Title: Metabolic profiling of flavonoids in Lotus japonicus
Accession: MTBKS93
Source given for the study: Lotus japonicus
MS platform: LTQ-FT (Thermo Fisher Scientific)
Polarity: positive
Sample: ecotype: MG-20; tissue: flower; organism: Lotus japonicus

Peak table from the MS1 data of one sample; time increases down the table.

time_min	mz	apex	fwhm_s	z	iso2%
28.97	376.035	3.2e4	11	-	-
28.97	816.994	2.6e4	11	-	-
28.97	256.177	2.4e4	12	-	-
28.99	378.032	3.0e4	6	-	-
29.00	252.410	1.1e5	7	3	-
29.00	433.116	7.1e4	12	1	-
29.00	595.171	6.4e4	12	1	-
29.00	252.408	4.9e4	10	3	-
29.02	378.608	9.0e4	14	2	-
29.03	250.211	6.6e4	6	-	-
29.03	267.237	3.2e4	12	-	-
29.06	422.198	7.8e4	10	1	-
29.06	784.187	4.1e4	14	2	-
29.06	1154.315	3.3e4	13	-	-
29.06	378.032	2.9e4	4	-	-
29.08	776.200	1.5e5	15	2	-
29.08	788.184	3.9e4	12	1	51
29.09	250.210	5.7e4	14	-	-
29.09	439.116	4.2e4	26	2	-
29.09	305.159	3.0e4	5	-	-
29.09	779.183	2.4e4	7	-	-
29.11	418.602	5.0e4	10	2	-
29.11	801.191	3.5e4	9	1	-
29.11	426.588	3.1e4	9	-	-
29.14	420.182	1.3e5	22	1	-
29.16	505.364	5.1e4	11	1	-
29.19	556.242	1.5e5	8	1	-
29.19	305.158	3.0e4	12	-	-
29.20	561.197	1.2e5	8	1	-
29.20	377.043	8.2e4	384	-	-
29.23	272.192	6.0e4	9	-	-
29.25	321.119	6.7e4	4	-	-
29.26	908.250	1.1e5	7	1	13
29.26	406.209	3.4e4	9	-	-
29.26	411.165	2.4e4	9	-	-
29.28	469.356	8.3e4	20	-	-
29.28	252.218	6.2e4	18	-	-
29.28	300.203	2.5e4	18	-	-
29.31	767.307	2.6e4	13	-	-
29.33	758.289	3.6e4	7	1	-
